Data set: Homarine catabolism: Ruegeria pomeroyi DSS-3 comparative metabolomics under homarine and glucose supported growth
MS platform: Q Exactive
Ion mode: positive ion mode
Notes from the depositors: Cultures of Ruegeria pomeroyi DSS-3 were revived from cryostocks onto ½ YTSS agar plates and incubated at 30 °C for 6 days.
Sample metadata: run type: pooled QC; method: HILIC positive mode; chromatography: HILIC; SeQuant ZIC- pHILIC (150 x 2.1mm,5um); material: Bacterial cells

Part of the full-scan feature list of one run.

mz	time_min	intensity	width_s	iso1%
114.0551	0.07	1.3e5	1	-
90.0918	0.07	1.3e5	1	-
93.0218	0.07	1.3e5	3	-
116.0708	0.07	1.3e5	1	-
61.0421	0.07	9.0e4	2	-
154.1337	0.07	8.1e4	2	-
96.0448	0.07	7.5e4	1	-
141.0850	0.07	7.2e4	1	-
70.0294	0.07	4.3e4	1	-
74.0481	0.07	3.3e4	2	-
99.0793	0.08	1.4e5	2	-
144.0654	0.08	7.8e4	3	-
175.0534	0.08	7.2e4	2	-
391.2836	0.08	6.9e4	3	-
111.0791	0.08	5.3e4	2	-
70.0406	0.08	5.2e4	2	-
211.1190	0.08	5.1e4	2	-
127.0753	0.08	5.1e4	3	-
95.0188	0.08	5.0e4	3	-
96.0529	0.08	4.3e4	3	-
123.8461	0.08	2.1e4	2	-
109.1014	0.09	1.6e5	3	-
107.0858	0.09	8.0e4	2	-
165.0910	0.09	2.2e4	2	-
219.0473	0.10	1.5e5	3	-
109.0399	0.10	1.5e5	2	-
99.0809	0.10	1.3e5	2	-
67.0297	0.10	1.2e5	2	-
115.0755	0.10	9.3e4	3	-
97.0652	0.10	8.9e4	3	-
112.0632	0.10	8.8e4	2	-
71.0498	0.10	7.6e4	2	-
127.1117	0.10	7.2e4	2	-
113.0599	0.10	7.2e4	3	-
153.1272	0.10	6.8e4	2	-
202.1086	0.10	6.1e4	3	-
170.0268	0.10	6.1e4	3	-
135.1168	0.10	4.3e4	2	-
135.0804	0.10	4.1e4	2	-
105.0702	0.10	2.9e4	3	-
101.0964	0.11	1.3e5	2	-
136.0215	0.11	1.1e5	3	-
81.0704	0.11	9.6e4	3	-
99.0444	0.11	8.0e4	3	-
95.0859	0.11	7.7e4	3	-
97.0288	0.11	7.5e4	3	-
210.0582	0.11	7.0e4	3	-
61.0291	0.11	6.8e4	2	-
121.0650	0.11	6.5e4	2	-
129.0910	0.11	5.7e4	2	-
83.0497	0.11	5.7e4	3	-
143.1064	0.11	5.1e4	3	-
75.0447	0.11	5.1e4	2	-
93.0703	0.11	4.9e4	3	-
151.1116	0.11	4.7e4	4	-
184.0426	0.11	4.0e4	3	-
119.0856	0.11	4.0e4	2	-
89.0602	0.11	3.5e4	3	-
79.0548	0.11	2.9e4	2	-
137.0959	0.11	2.1e4	2	-
122.0713	0.11	1.2e5	1	-
117.0661	0.11	9.5e4	2	-
112.0759	0.11	6.0e4	2	-
153.0908	0.11	3.4e4	3	-
109.0651	0.11	3.3e4	3	-
154.0861	0.11	2.3e4	3	-
182.1651	0.11	1.5e5	1	-
89.0350	0.11	1.4e5	8	-
186.1964	0.11	1.4e5	1	-
157.1699	0.11	1.4e5	1	-
128.1434	0.11	1.3e5	2	-
259.1473	0.11	1.2e5	3	-
210.1964	0.11	1.2e5	1	-
98.0968	0.11	1.1e5	1	-
139.9878	0.11	9.6e4	1	-
201.2325	0.11	9.2e4	1	-
187.1804	0.11	8.9e4	1	-
144.1382	0.11	7.5e4	1	-
132.1019	0.11	7.3e4	1	-
86.0969	0.11	6.4e4	1	-
89.0714	0.11	5.1e4	3	-
155.1177	0.11	4.9e4	1	-
101.1077	0.11	4.6e4	1	-
125.1073	0.11	3.6e4	67	-
142.1225	0.11	3.1e4	2	-
169.1698	0.12	7.2e4	2	-
256.1323	0.12	3.5e4	2	-
270.1479	0.12	2.3e4	2	-
211.1075	0.12	2.2e4	6	-
137.1072	0.12	2.2e4	66	-
257.1528	0.13	3.9e4	5	-
352.2590	0.13	2.1e4	6	-
273.2534	0.18	1.9e4	32	-
428.2751	0.18	2.0e4	25	-
105.0450	0.22	3.2e4	5	-
296.0453	0.23	3.4e4	23	-
94.0655	0.25	1.3e5	30	-
105.0450	0.28	3.0e4	3	-
105.0449	0.29	3.2e4	2	-
105.0450	0.33	3.0e4	2	-
144.9273	0.34	1.9e4	31	-
105.0450	0.36	3.4e4	8	-
149.1172	0.41	2.6e4	50	-
91.0507	0.43	9.3e4	65	-
136.0756	0.44	4.0e4	61	-
128.9535	0.45	4.0e4	58	-
106.0865	0.54	5.4e4	27	-
94.0655	0.66	7.0e4	33	-
95.0244	0.67	1.0e5	57	-
107.9671	0.69	3.8e4	58	-
124.0869	0.76	2.9e4	11	-
84.0643	1.00	6.5e4	56	-
84.0642	1.17	7.8e4	5	-
792.5737	1.17	3.3e4	6	-
834.3945	1.17	2.3e4	3	-
141.1133	1.17	1.2e5	76	-
61.0403	1.18	1.2e5	121	-
69.0454	1.18	2.3e4	3	-
190.0498	1.18	2.3e4	45	-
171.1378	1.18	2.0e4	19	-
426.2149	1.18	7.4e4	3	44
191.1106	1.18	3.2e4	8	-
396.3944	1.18	2.7e4	3	-
598.2876	1.18	2.3e4	3	-
93.0407	1.18	5.2e4	79	-
336.3257	1.18	2.6e4	38	-
88.1126	1.19	2.9e4	66	-
133.0760	1.19	2.8e4	20	-
744.5526	1.19	2.7e4	2	-
135.1016	1.19	2.3e4	19	-
131.1623	1.19	1.9e4	2	-
234.1851	1.19	1.9e4	40	-
433.3315	1.19	3.0e4	3	-
659.2965	1.19	2.4e4	3	-
666.3349	1.19	2.4e4	1	-
192.1746	1.19	1.9e4	22	-
235.0803	1.20	2.3e4	6	-
848.6308	1.20	2.3e4	2	-
462.3535	1.20	3.9e4	6	-
630.4397	1.20	3.5e4	2	-
772.3951	1.20	3.1e4	2	-
67.0423	1.20	2.4e4	4	-
62.9824	1.20	2.3e4	5	-
208.1695	1.20	2.2e4	51	-
329.2797	1.20	2.1e4	6	-
564.3894	1.21	3.1e4	4	-
584.4001	1.21	3.0e4	2	-
107.0606	1.21	2.9e4	7	-
244.2634	1.21	2.8e4	6	-
598.4143	1.21	2.1e4	2	-
453.2369	1.21	1.1e5	5	60
357.2145	1.21	5.2e4	8	44
596.3804	1.21	3.9e4	5	-
315.3004	1.21	3.1e4	28	-
315.2038	1.21	2.7e4	2	-
483.3364	1.21	2.2e4	2	-
164.1365	1.21	2.1e4	24	-
243.2066	1.21	2.1e4	5	-
158.1538	1.22	2.4e4	15	-
541.2902	1.22	6.6e4	5	-
600.4301	1.22	5.8e4	7	49
290.2686	1.22	4.1e4	5	-
667.3376	1.22	3.7e4	2	-
69.0454	1.22	3.4e4	4	-
512.3219	1.22	3.2e4	3	-
564.3161	1.22	3.0e4	4	-
628.3479	1.22	2.6e4	2	-
672.4899	1.22	1.5e5	8	-
612.3220	1.22	1.3e5	12	-
81.0453	1.22	1.1e5	120	-
643.3260	1.22	7.7e4	10	-
730.5309	1.22	6.1e4	6	-
586.4148	1.22	5.2e4	8	-
526.3572	1.22	4.3e4	6	-
460.3074	1.22	4.1e4	10	-
543.3929	1.22	4.1e4	8	-
752.3690	1.22	3.1e4	3	-
66.0345	1.22	2.6e4	6	-
199.1693	1.22	2.4e4	5	-
732.5459	1.23	1.5e5	8	48
712.3366	1.23	1.3e5	8	38
252.1656	1.23	1.3e5	7	-
390.7241	1.23	8.4e4	4	-
658.2900	1.23	6.5e4	12	-
644.4556	1.23	4.8e4	5	-
888.4420	1.23	4.6e4	4	-
599.3877	1.23	4.1e4	6	-
540.4115	1.23	4.1e4	3	-
554.1753	1.23	2.8e4	4	-
123.8508	1.23	2.0e4	4	-
176.1392	1.23	5.8e4	14	-
313.1759	1.23	3.2e4	7	-
165.1467	1.23	2.0e4	6	-
572.3045	1.24	1.3e5	10	-
277.1989	1.24	9.6e4	114	-
91.0295	1.24	8.2e4	68	-
673.4906	1.24	5.9e4	8	-
541.7923	1.24	4.4e4	4	-
668.3480	1.24	4.0e4	5	-
198.1276	1.24	3.8e4	8	-
572.4011	1.24	3.7e4	9	-
710.3578	1.24	3.4e4	4	-
468.2949	1.24	3.3e4	5	-
300.6999	1.24	1.4e5	7	-
698.3574	1.24	1.2e5	10	-
105.0450	1.24	5.6e4	49	-
106.0528	1.24	4.2e4	59	-
513.3823	1.24	4.1e4	5	-
250.9876	1.24	4.1e4	7	-
256.1653	1.24	2.9e4	9	-
557.4098	1.25	1.3e5	10	-
212.1432	1.25	5.5e4	7	-
628.3157	1.25	4.8e4	4	-
772.3948	1.25	4.1e4	5	-
613.3256	1.25	3.7e4	5	-
454.2776	1.25	3.2e4	4	-
540.3734	1.26	6.3e4	9	-
618.4691	1.26	5.4e4	8	-
571.8324	1.26	5.0e4	8	-
645.2742	1.26	4.2e4	7	-
148.1119	1.26	3.0e4	50	-
540.3018	1.26	1.3e5	9	-
542.3888	1.26	1.1e5	8	-
482.3326	1.26	1.0e5	10	-
526.2750	1.26	7.6e4	10	-
790.5878	1.26	7.5e4	6	-
681.3440	1.26	7.5e4	4	-
656.3482	1.26	6.9e4	10	-
694.3267	1.26	6.5e4	9	-
554.3879	1.26	5.1e4	7	-
589.2246	1.26	5.0e4	9	-
253.1642	1.26	4.3e4	4	-
684.3411	1.26	4.3e4	8	-
700.3740	1.26	4.3e4	8	-
395.2461	1.26	3.7e4	3	-
411.2772	1.26	3.7e4	4	-
433.2408	1.26	3.7e4	4	-
574.4129	1.26	3.5e4	3	-
226.1799	1.26	3.4e4	5	-
123.8056	1.26	2.2e4	5	-
557.2990	1.26	8.2e4	10	-
462.3228	1.26	5.4e4	9	-
570.4220	1.26	4.2e4	7	-
335.0101	1.26	4.2e4	5	-
396.3944	1.26	3.7e4	2	-
163.0752	1.26	3.4e4	6	-
438.2832	1.26	3.1e4	3	-
60.0581	1.27	6.0e4	14	-
564.7912	1.27	4.6e4	4	-
343.2951	1.27	3.7e4	20	-
179.1622	1.27	3.2e4	10	-
62.9824	1.27	2.7e4	4	-
123.8503	1.27	2.6e4	2	-
512.3436	1.27	5.7e4	12	-
278.1851	1.27	5.5e4	5	-
482.3693	1.27	5.1e4	5	-
418.7315	1.27	4.7e4	2	-
699.3621	1.27	4.5e4	8	-
265.1958	1.27	4.4e4	5	-
151.1309	1.27	3.9e4	3	-
313.1430	1.27	3.0e4	8	-
512.3795	1.28	1.1e5	8	-
504.2411	1.28	5.2e4	10	-
439.3084	1.28	5.0e4	10	-
460.2524	1.28	4.8e4	5	-
432.3120	1.28	4.8e4	5	-
424.3052	1.28	4.7e4	14	-
497.3522	1.28	4.1e4	4	-
125.1074	1.28	3.1e4	5	-
528.3730	1.28	1.1e5	9	-
504.3342	1.28	5.1e4	7	-
426.2146	1.28	4.6e4	3	-
598.3307	1.28	4.0e4	2	-
93.0451	1.28	2.6e4	16	-
95.0244	1.29	1.4e5	13	-
67.0423	1.29	3.0e4	3	-
190.0498	1.29	3.0e4	2	-
151.0964	1.29	2.6e4	4	-
496.3469	1.30	9.5e4	11	-
551.2702	1.30	8.5e4	8	-
624.3126	1.30	5.2e4	10	-
451.2351	1.30	4.4e4	5	-
198.1487	1.30	3.7e4	73	-
465.2166	1.30	1.2e5	14	-
597.3289	1.30	1.2e5	8	-
444.2222	1.30	8.2e4	13	-
454.3007	1.30	7.5e4	12	-
416.2423	1.30	5.0e4	11	-
156.1018	1.30	3.8e4	41	-
418.2971	1.30	3.5e4	3	-
596.2910	1.30	8.2e4	9	-
471.3352	1.30	5.6e4	11	-
105.0449	1.30	5.4e4	7	-
418.2600	1.30	3.6e4	11	-
226.1799	1.30	2.9e4	2	-
446.2916	1.31	8.4e4	10	-
427.3086	1.31	7.1e4	5	-
432.2743	1.31	6.4e4	8	-
374.2707	1.31	5.5e4	16	-
458.2530	1.31	4.9e4	14	-
730.5319	1.31	3.7e4	2	-
529.3758	1.31	3.6e4	6	-
482.3693	1.31	3.6e4	2	-
288.2893	1.31	2.7e4	2	-
128.9535	1.31	2.5e4	2	-
484.3468	1.31	1.6e5	12	40
468.3163	1.31	9.3e4	8	-
508.2381	1.31	8.5e4	12	-
588.3146	1.31	4.7e4	12	-
426.3414	1.31	4.2e4	4	-
505.2379	1.31	4.2e4	6	-
564.3894	1.31	3.8e4	5	-
564.7912	1.31	3.8e4	1	-
148.1119	1.31	3.3e4	4	-
410.2745	1.32	1.1e5	14	-
424.3259	1.32	8.3e4	15	-
425.2939	1.32	6.2e4	13	-
368.2424	1.32	4.1e4	2	-
366.2269	1.32	4.1e4	1	-
574.4134	1.32	3.8e4	3	-
410.3109	1.32	4.0e4	5	-
395.1998	1.32	3.5e4	1	-
474.2682	1.32	3.2e4	4	-
530.3892	1.32	3.1e4	3	-
410.1655	1.33	1.6e5	8	21
438.3060	1.33	1.3e5	14	-
506.3491	1.33	7.4e4	8	-
470.2233	1.33	5.9e4	8	-
614.2996	1.33	5.6e4	16	-
367.2515	1.33	5.0e4	16	-
415.1201	1.33	4.5e4	6	-
380.2277	1.33	3.6e4	5	-
613.3256	1.33	3.6e4	1	-
111.0555	1.33	3.1e4	1	-
253.1643	1.33	2.8e4	2	-
538.2858	1.33	1.2e5	12	-
514.3579	1.33	8.6e4	12	-
600.3204	1.33	6.3e4	8	-
560.4265	1.33	5.5e4	10	-
413.2929	1.33	5.2e4	10	-
226.1588	1.33	4.8e4	39	-
98.0716	1.33	4.2e4	16	-
564.3160	1.33	4.1e4	5	-
378.2119	1.33	3.5e4	2	-
395.2463	1.33	3.4e4	2	-
88.0510	1.33	3.3e4	4	-
299.1638	1.33	3.3e4	2	-
88.1125	1.33	3.0e4	4	-
267.1951	1.33	2.8e4	2	-
390.2651	1.34	6.7e4	17	-
230.2477	1.34	6.6e4	3	-
169.0858	1.34	5.4e4	3	-
404.2058	1.34	5.4e4	2	-
250.0508	1.34	5.0e4	61	-
472.3474	1.34	4.9e4	11	-
536.1637	1.34	4.2e4	16	-
123.8509	1.34	3.6e4	6	-
123.8054	1.34	2.2e4	2	-
198.1852	1.34	2.1e4	3	-
415.2108	1.34	6.9e4	12	-
481.2468	1.34	7.5e4	8	-
404.2812	1.34	6.7e4	12	-
381.2668	1.34	5.2e4	4	-
360.2533	1.34	4.0e4	9	-
434.2551	1.34	2.5e4	3	-
324.2159	1.35	5.0e4	4	-
368.3006	1.35	4.7e4	16	-
600.2844	1.35	4.3e4	13	-
462.2854	1.35	4.1e4	7	-
582.2742	1.35	3.8e4	1	-
191.1105	1.35	3.6e4	6	-
179.1623	1.35	3.1e4	3	-
107.9671	1.35	3.1e4	2	-
454.2803	1.35	2.9e4	4	-
460.2525	1.35	3.9e4	5	-
587.3090	1.36	1.0e5	15	-
448.3075	1.36	1.0e5	12	-
394.2203	1.36	4.2e4	11	-
152.0472	1.36	4.0e4	45	-
82.0531	1.36	3.7e4	15	-
139.0177	1.36	3.0e4	2	-
109.1014	1.36	2.9e4	5	-
243.6843	1.36	1.3e5	14	-
411.2771	1.36	3.8e4	1	-
308.2218	1.36	3.6e4	2	-
154.1338	1.36	3.5e4	2	-
544.3703	1.36	3.4e4	1	-
486.3637	1.36	5.1e4	12	-
402.2650	1.36	4.5e4	14	-
307.1900	1.36	4.1e4	5	-
585.2946	1.37	7.8e4	11	-
444.3430	1.37	7.2e4	12	-
516.3732	1.37	5.7e4	13	-
589.2249	1.37	4.5e4	3	-
305.1742	1.37	4.4e4	16	-
532.3685	1.37	3.8e4	3	-
486.3268	1.37	3.4e4	4	-
449.3116	1.37	3.4e4	3	-
554.3872	1.37	3.3e4	2	-
394.2430	1.37	1.2e5	15	-
